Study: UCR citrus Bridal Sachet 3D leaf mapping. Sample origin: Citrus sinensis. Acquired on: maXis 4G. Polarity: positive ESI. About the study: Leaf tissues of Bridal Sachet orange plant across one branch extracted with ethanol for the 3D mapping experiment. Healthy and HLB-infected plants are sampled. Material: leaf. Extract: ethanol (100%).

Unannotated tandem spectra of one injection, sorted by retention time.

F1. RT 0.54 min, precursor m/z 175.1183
mz_values = np.array([113.052,116.066,129.015,130.025,130.091,139.002,139.112,145.014,175.116])
intensity_values = np.array([7.2,7.8,10.4,6.9,7.2,5.5,6.1,6.9,100.0])

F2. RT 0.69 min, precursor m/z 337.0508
mz_values = np.array([199.096,241.054,245.147,261.977,298.091,306.083,307.079,311.060,315.119,337.056])
intensity_values = np.array([8.8,10.8,10.4,11.2,10.8,8.8,10.0,13.1,12.4,100.0])

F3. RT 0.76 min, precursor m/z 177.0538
mz_values = np.array([105.033,117.038,127.033,145.025,150.037,160.080,162.022,172.953,173.960,177.052])
intensity_values = np.array([23.0,12.0,13.5,17.5,10.2,12.8,9.9,9.9,9.9,100.0])

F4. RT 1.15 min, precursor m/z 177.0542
mz_values = np.array([86.097,105.033,106.036,107.046,116.966,145.026,149.060,159.101,167.018,177.056])
intensity_values = np.array([5.3,25.5,10.1,4.4,4.9,30.2,13.7,4.8,5.1,100.0])

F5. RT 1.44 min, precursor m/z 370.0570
mz_values = np.array([84.078,145.031,163.037,177.055,179.057,207.068,291.090,309.022,311.048,326.030])
intensity_values = np.array([8.8,24.9,10.8,100.0,7.7,9.1,9.8,8.4,10.1,8.4])

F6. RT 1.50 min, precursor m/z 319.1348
mz_values = np.array([158.060,179.071,187.074,261.135,262.131,277.133,301.109,302.231,317.122,319.137])
intensity_values = np.array([1.9,3.6,2.5,12.6,2.4,3.2,2.5,2.6,7.0,100.0])

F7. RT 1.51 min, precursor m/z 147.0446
mz_values = np.array([90.042,115.007,119.051,147.045])
intensity_values = np.array([7.6,3.5,31.0,100.0])

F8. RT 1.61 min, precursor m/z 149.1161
mz_values = np.array([117.086,149.117])
intensity_values = np.array([100.0,96.9])

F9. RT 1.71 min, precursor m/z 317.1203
mz_values = np.array([105.016,105.034,123.046,137.094,211.068,227.103,254.143,259.116,315.225,317.119])
intensity_values = np.array([7.7,10.2,5.4,4.8,5.0,6.9,3.7,6.0,4.4,100.0])

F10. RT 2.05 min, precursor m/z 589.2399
mz_values = np.array([175.029,176.071,207.049,207.072,221.088,221.128,287.066,540.513,587.132,589.237])
intensity_values = np.array([20.3,22.1,11.7,38.1,11.4,24.6,12.5,11.4,37.7,100.0])

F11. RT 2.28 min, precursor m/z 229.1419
mz_values = np.array([91.052,127.039,151.072,163.934,172.952,188.085,195.044,201.032,229.144])
intensity_values = np.array([11.2,9.3,8.4,10.2,9.8,15.3,12.1,14.4,100.0])

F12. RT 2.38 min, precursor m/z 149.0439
mz_values = np.array([133.015,145.006,149.045])
intensity_values = np.array([50.0,25.7,100.0])

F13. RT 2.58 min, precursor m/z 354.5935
mz_values = np.array([85.028,127.038,128.038,177.055,189.042,231.049,303.082,325.078,334.077,343.089])
intensity_values = np.array([13.5,100.0,19.3,17.5,14.5,41.7,15.2,22.2,34.7,40.2])

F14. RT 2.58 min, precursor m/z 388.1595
mz_values = np.array([85.027,105.014,110.106,145.049,146.053,147.028,177.048,231.051,232.059,249.062])
intensity_values = np.array([100.0,12.3,12.3,43.8,15.1,11.9,14.2,28.8,13.7,42.9])

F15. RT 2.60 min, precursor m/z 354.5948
mz_values = np.array([81.031,86.096,105.069,109.028,127.037,128.044,133.065,153.019,231.050,303.085])
intensity_values = np.array([20.0,17.5,35.4,23.1,100.0,16.9,16.3,17.5,68.9,42.8])

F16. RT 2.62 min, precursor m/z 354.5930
mz_values = np.array([85.027,145.055,189.041,205.060,231.052,303.094,325.077,334.083,343.089,344.087])
intensity_values = np.array([16.2,13.6,15.9,14.6,19.5,15.6,41.9,37.0,100.0,13.6])

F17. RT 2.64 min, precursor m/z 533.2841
mz_values = np.array([143.102,145.031,149.071,160.077,207.067,312.047,367.118,369.113,497.120,533.284])
intensity_values = np.array([5.2,5.8,4.9,6.3,21.7,5.0,6.9,9.3,8.5,100.0])

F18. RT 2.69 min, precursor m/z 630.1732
mz_values = np.array([129.056,153.018,177.054,303.087,304.088,449.150,465.141,466.142,476.114,630.169])
intensity_values = np.array([20.3,23.4,23.0,100.0,19.0,14.1,23.3,11.8,38.4,19.5])

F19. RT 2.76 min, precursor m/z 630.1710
mz_values = np.array([129.054,153.019,177.057,303.086,304.088,359.044,449.144,465.142,476.112,630.168])
intensity_values = np.array([9.8,23.2,10.3,100.0,21.6,8.3,21.5,18.7,35.6,23.1])

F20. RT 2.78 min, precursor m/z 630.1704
mz_values = np.array([85.028,153.018,177.054,303.086,304.089,377.052,449.148,465.139,476.113,630.170])
intensity_values = np.array([10.5,21.6,19.6,100.0,17.8,13.2,25.6,19.3,24.4,24.7])

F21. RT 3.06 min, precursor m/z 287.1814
mz_values = np.array([140.996,145.037,177.053,187.064,207.066,211.176,264.108,265.072,285.001,287.182])
intensity_values = np.array([5.6,6.6,15.6,6.0,13.2,7.2,6.0,6.0,5.2,100.0])

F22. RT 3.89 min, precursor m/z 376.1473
mz_values = np.array([130.065,170.062,209.117,218.056,225.077,228.072,231.079,269.119,305.125,376.145])
intensity_values = np.array([33.9,10.6,8.5,6.1,6.4,10.0,7.2,11.7,12.3,100.0])

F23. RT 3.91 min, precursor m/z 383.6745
mz_values = np.array([130.062,144.027,170.056,230.092,330.653,368.669,369.668,370.689,374.673,383.676])
intensity_values = np.array([25.9,10.3,11.4,11.4,9.7,14.8,11.7,10.8,19.9,100.0])

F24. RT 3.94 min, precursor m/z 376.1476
mz_values = np.array([115.058,130.064,147.063,156.036,170.062,266.082,299.061,360.678,368.169,376.145])
intensity_values = np.array([7.3,17.1,7.3,8.1,16.7,6.5,6.5,13.1,9.1,100.0])

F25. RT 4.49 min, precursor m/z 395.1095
mz_values = np.array([99.037,214.948,291.214,303.212,310.048,350.040,365.065,380.082,381.286,395.113])
intensity_values = np.array([10.0,7.6,8.9,7.9,7.9,7.9,35.4,13.1,8.2,100.0])

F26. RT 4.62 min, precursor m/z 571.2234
mz_values = np.array([159.116,177.130,289.039,305.161,323.170,324.172,569.217,569.287,569.323,571.228])
intensity_values = np.array([58.3,22.2,12.5,25.0,18.1,23.1,25.0,37.0,18.1,100.0])

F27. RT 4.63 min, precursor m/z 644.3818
mz_values = np.array([133.087,195.126,361.296,362.287,379.304,380.300,401.286,563.341,605.344,644.388])
intensity_values = np.array([12.9,27.4,47.4,13.9,100.0,24.5,21.0,33.9,48.1,23.2])

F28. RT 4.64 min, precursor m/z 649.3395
mz_values = np.array([277.046,362.294,379.300,401.294,564.335,605.255,605.347,606.353,607.359,649.340])
intensity_values = np.array([5.7,8.0,5.9,8.2,7.3,8.2,36.1,11.6,6.7,100.0])

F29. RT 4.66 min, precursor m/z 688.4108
mz_values = np.array([133.087,239.150,405.319,406.321,423.332,424.336,427.304,607.371,649.375,688.409])
intensity_values = np.array([16.2,9.8,50.0,13.4,100.0,27.7,9.1,10.4,40.9,72.1])

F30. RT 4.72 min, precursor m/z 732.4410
mz_values = np.array([89.059,133.085,283.172,449.348,450.360,467.359,468.359,651.395,693.402,732.441])
intensity_values = np.array([13.3,16.0,8.5,54.9,12.9,100.0,24.0,13.1,22.8,97.3])

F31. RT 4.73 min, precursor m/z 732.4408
mz_values = np.array([89.060,133.084,283.174,449.349,450.353,467.359,468.363,651.391,693.407,732.439])
intensity_values = np.array([9.6,7.0,7.1,33.4,7.7,92.8,16.3,11.5,17.9,100.0])

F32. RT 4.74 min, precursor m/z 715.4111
mz_values = np.array([89.059,97.099,133.083,172.081,177.118,255.237,449.347,450.356,467.357,468.360])
intensity_values = np.array([10.6,16.3,23.3,10.9,13.2,11.4,100.0,14.2,83.4,29.3])

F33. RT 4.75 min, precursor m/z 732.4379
mz_values = np.array([89.059,133.087,449.345,450.354,467.359,468.364,651.390,693.402,729.336,732.436])
intensity_values = np.array([23.2,45.5,40.5,15.9,100.0,21.7,21.1,44.5,22.1,86.2])

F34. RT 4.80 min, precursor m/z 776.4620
mz_values = np.array([89.058,133.084,177.113,493.370,494.376,511.384,512.385,695.411,737.421,776.459])
intensity_values = np.array([12.8,21.6,6.4,26.6,11.4,52.0,16.6,11.2,10.2,100.0])

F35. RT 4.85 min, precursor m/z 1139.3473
mz_values = np.array([365.061,380.084,395.108,396.112,397.111,767.228,768.232])
intensity_values = np.array([5.5,4.3,100.0,19.9,4.4,22.7,8.7])

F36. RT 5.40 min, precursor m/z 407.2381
mz_values = np.array([145.133,263.053,274.159,295.139,309.168,356.922,359.657,389.320,405.215,407.240])
intensity_values = np.array([2.6,2.5,2.2,2.8,3.2,2.3,2.8,2.5,3.4,100.0])

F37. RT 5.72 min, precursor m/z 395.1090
mz_values = np.array([237.080,269.098,288.921,324.100,347.014,365.061,366.070,381.102,393.189,395.114])
intensity_values = np.array([10.5,11.8,10.5,9.6,9.6,23.6,21.8,8.7,9.6,100.0])

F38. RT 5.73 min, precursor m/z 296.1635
mz_values = np.array([95.046,105.069,131.046,135.079,166.126,226.950,239.145,278.232,281.173,296.167])
intensity_values = np.array([9.3,10.5,27.9,37.1,16.0,9.3,10.1,12.2,11.8,100.0])

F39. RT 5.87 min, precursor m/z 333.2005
mz_values = np.array([105.032,149.059,178.996,250.063,259.038,284.994,289.257,333.199])
intensity_values = np.array([7.8,5.3,5.0,10.1,5.6,8.7,6.1,100.0])

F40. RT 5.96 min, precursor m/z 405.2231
mz_values = np.array([159.139,195.066,243.160,268.995,289.024,291.194,347.070,375.070,376.736,405.223])
intensity_values = np.array([1.8,1.8,1.6,1.4,2.1,1.4,3.0,6.3,2.2,100.0])

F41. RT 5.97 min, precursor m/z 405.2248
mz_values = np.array([207.109,227.126,233.044,256.036,332.047,347.078,363.162,375.067,390.083,405.226])
intensity_values = np.array([3.2,3.1,3.4,4.4,6.4,3.4,2.9,9.6,4.2,100.0])

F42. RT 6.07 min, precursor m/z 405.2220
mz_values = np.array([85.062,131.082,163.113,177.054,182.017,288.954,380.953,389.119,403.159,405.223])
intensity_values = np.array([12.5,6.9,8.3,11.8,8.0,8.3,8.0,10.7,7.6,100.0])

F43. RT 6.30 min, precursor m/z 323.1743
mz_values = np.array([104.049,147.054,148.049,205.038,207.059,218.042,246.971,252.869,271.936,305.065])
intensity_values = np.array([6.0,100.0,11.9,4.5,12.7,8.0,6.7,4.7,6.5,5.0])

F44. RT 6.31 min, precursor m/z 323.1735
mz_values = np.array([113.052,147.054,148.043,148.063,234.230,275.981])
intensity_values = np.array([6.4,100.0,6.2,17.9,7.0,6.2])

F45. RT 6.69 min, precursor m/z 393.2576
mz_values = np.array([133.067,210.896,261.224,323.150,361.069,391.240,393.259])
intensity_values = np.array([7.4,6.3,5.8,3.4,3.4,4.2,100.0])

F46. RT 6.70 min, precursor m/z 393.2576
mz_values = np.array([210.888,214.917,266.180,383.048,391.127,393.256])
intensity_values = np.array([7.8,9.0,11.3,5.5,8.6,100.0])

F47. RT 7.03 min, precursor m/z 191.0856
mz_values = np.array([107.083,110.036,128.948,130.995,145.022,160.982,174.984,187.052,187.099,191.083])
intensity_values = np.array([9.0,13.2,7.0,7.6,9.6,9.3,9.8,9.3,8.1,100.0])

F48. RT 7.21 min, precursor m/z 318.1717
mz_values = np.array([132.092,147.078,147.115,194.044,194.149,195.044,208.060,275.199,302.974,318.171])
intensity_values = np.array([9.2,6.3,10.1,100.0,5.5,12.9,12.7,6.6,5.5,34.9])

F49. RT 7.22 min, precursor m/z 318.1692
mz_values = np.array([123.043,149.021,150.027,164.043,166.044,194.043,195.045,261.122,275.204,318.168])
intensity_values = np.array([14.0,32.6,10.7,7.7,9.2,100.0,23.1,8.6,10.1,8.9])

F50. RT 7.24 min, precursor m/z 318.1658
mz_values = np.array([149.022,194.045,195.060,198.106,217.148,262.120,305.171,315.706,316.154,318.170])
intensity_values = np.array([19.7,100.0,15.1,8.4,11.6,8.4,11.1,8.9,18.1,54.3])

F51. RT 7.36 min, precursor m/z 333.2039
mz_values = np.array([159.079,180.104,226.005,246.125,285.905,315.105,315.186,319.178,331.214,333.202])
intensity_values = np.array([5.5,5.7,5.7,7.0,6.1,5.9,11.2,7.0,7.4,100.0])

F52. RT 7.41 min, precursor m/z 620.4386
mz_values = np.array([133.083,211.140,231.165,233.185,277.219,524.073,549.593,603.417,604.417,620.442])
intensity_values = np.array([16.8,13.0,8.8,20.3,15.4,10.5,10.9,20.0,9.8,100.0])

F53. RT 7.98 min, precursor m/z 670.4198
mz_values = np.array([215.084,315.175,347.168,435.210,509.531,541.890,611.334,666.469,667.490,670.421])
intensity_values = np.array([5.8,3.6,5.5,5.2,3.3,3.7,4.1,3.8,7.0,100.0])

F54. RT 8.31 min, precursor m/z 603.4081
mz_values = np.array([89.057,133.085,133.103,147.084,211.132,233.191,277.214,321.242,492.295,603.400])
intensity_values = np.array([90.6,64.1,53.1,35.9,36.7,46.1,55.5,25.0,23.4,100.0])

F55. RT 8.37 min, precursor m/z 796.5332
mz_values = np.array([89.055,121.064,133.087,135.112,165.090,177.115,233.191,277.215,779.535,796.528])
intensity_values = np.array([13.9,30.1,25.4,10.0,22.1,22.1,28.0,25.4,10.0,100.0])

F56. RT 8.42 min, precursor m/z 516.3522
mz_values = np.array([89.068,121.061,133.084,147.081,177.114,233.187,471.324,496.380,513.433,516.355])
intensity_values = np.array([17.5,16.4,33.9,17.5,17.9,16.4,17.5,25.2,17.9,100.0])

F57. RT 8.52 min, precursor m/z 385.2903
mz_values = np.array([89.058,155.095,165.093,208.055,271.156,272.170,277.219,352.948,383.258,385.290])
intensity_values = np.array([6.1,2.4,3.1,2.4,12.2,2.1,2.9,2.1,2.0,100.0])

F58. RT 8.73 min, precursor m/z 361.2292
mz_values = np.array([163.001,209.147,235.006,249.106,271.061,278.222,307.171,347.184,359.110,361.233])
intensity_values = np.array([6.9,8.5,7.8,7.5,10.1,6.9,7.2,6.9,8.5,100.0])

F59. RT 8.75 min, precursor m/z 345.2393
mz_values = np.array([94.075,134.064,163.025,259.085,284.909,321.675,327.216,329.204,343.696,345.237])
intensity_values = np.array([14.8,15.2,12.4,10.9,12.4,12.4,11.9,17.6,26.2,100.0])

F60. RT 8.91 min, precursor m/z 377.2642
mz_values = np.array([131.002,133.085,263.020,293.140,358.284,377.263])
intensity_values = np.array([13.4,9.2,7.1,6.7,11.3,100.0])
